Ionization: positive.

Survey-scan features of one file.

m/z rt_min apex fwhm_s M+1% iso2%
243.044 2.33 3.2e4 2 - -
702.342 2.33 2.2e4 2 32 -
306.039 2.33 1.8e4 3 - -
593.328 2.33 1.7e4 4 28 -
284.071 2.33 1.7e4 2 - -
689.170 2.33 1.5e4 2 34 -
400.198 2.33 1.4e4 3 23 -
243.184 2.33 1.2e4 2 30 -
141.057 2.33 9.0e3 2 - -
341.013 2.33 9.0e3 3 - -
466.109 2.33 8.6e3 2 - -
345.088 2.33 8.0e3 2 - -
290.056 2.33 7.8e3 3 - -
140.048 2.33 7.3e3 2 - -
131.071 2.33 7.0e3 2 - -
189.970 2.33 7.0e3 1 - -
91.054 2.34 1.7e4 2 - -
622.079 2.34 1.3e4 2 79 -
273.071 2.34 1.0e4 2 - -
373.000 2.34 9.5e3 3 18 -
302.080 2.34 8.3e3 2 - -
497.867 2.34 7.4e3 2 - -
389.203 2.34 6.6e3 2 - -
160.077 2.34 2.5e4 2 - -
622.071 2.34 1.3e4 2 105 -
590.322 2.34 8.1e3 3 77 -
497.861 2.34 6.7e3 3 - -
498.267 2.34 6.5e3 3 - -
622.831 2.34 6.4e3 2 - -
621.857 2.35 1.4e4 2 - -
318.167 2.35 9.0e3 2 - -
498.062 2.35 8.9e3 2 - -
590.314 2.35 7.0e3 3 88 -
414.907 2.35 5.0e4 2 64 -
996.518 2.35 1.6e4 2 46 -
506.751 2.35 1.5e4 3 59 -
434.244 2.35 9.7e3 2 63 -
338.169 2.36 1.8e4 2 56 -
498.765 2.36 1.5e4 2 61 -
974.535 2.36 1.5e4 2 59 -
517.741 2.36 9.8e3 2 51 -
437.253 2.36 9.5e3 2 50 -
319.846 2.36 6.3e3 2 - -
520.747 2.37 2.4e4 2 46 -
509.756 2.37 1.2e4 2 59 -
324.135 2.37 7.8e3 2 - -
391.185 2.37 7.5e3 1 - -
368.127 2.37 7.1e3 2 - -
487.265 2.37 6.1e3 2 - -
734.301 2.37 2.5e4 2 27 -
386.630 2.38 2.0e4 3 37 -
441.331 2.38 9.0e3 2 - -
577.261 2.38 7.8e3 2 - -
221.169 2.38 6.3e3 2 - -
304.187 2.38 2.3e4 2 - -
475.256 2.38 1.7e4 2 49 -
475.506 2.38 1.7e4 2 - -
633.334 2.38 1.1e4 2 94 -
173.092 2.38 8.0e3 2 - -
235.106 2.38 7.4e3 4 - -
431.638 2.38 6.2e3 2 - -
538.291 2.39 5.0e4 2 79 -
430.839 2.39 4.7e4 2 - -
431.240 2.39 3.5e4 2 - -
332.179 2.39 1.9e4 2 17 -
431.435 2.39 1.6e4 2 - -
717.383 2.39 1.6e4 2 111 -
548.030 2.39 1.4e4 2 57 -
438.426 2.39 1.3e4 2 - -
547.779 2.39 1.2e4 2 107 -
432.252 2.39 1.1e4 2 74 -
438.828 2.39 8.8e3 2 - -
372.219 2.39 7.9e3 2 40 -
427.434 2.39 7.3e3 2 - -
314.170 2.39 7.0e3 2 - -
427.232 2.39 6.4e3 2 - -
400.971 2.39 3.7e4 2 38 -
401.224 2.39 2.8e4 2 - -
539.041 2.39 1.4e4 2 - -
438.623 2.39 1.1e4 3 - -
682.040 2.39 9.6e3 2 127 -
420.235 2.39 8.6e3 2 - -
490.272 2.39 7.6e3 2 83 -
546.941 2.39 7.6e3 2 91 -
410.458 2.39 6.1e3 2 - -
419.561 2.40 9.2e3 2 - -
629.329 2.40 8.8e3 2 32 -
573.305 2.40 4.7e4 2 52 -
245.093 2.40 2.0e4 2 - -
692.043 2.40 1.1e4 2 110 -
413.140 2.40 8.8e3 2 - -
563.310 2.41 4.8e4 2 3 -
451.052 2.41 4.6e4 2 - -
563.061 2.41 4.0e4 2 77 -
360.683 2.41 2.9e4 2 29 -
451.251 2.41 2.3e4 2 - -
360.932 2.41 2.0e4 2 - -
480.573 2.41 2.0e4 2 75 -
563.809 2.41 1.5e4 2 - -
572.795 2.41 1.1e4 2 - -
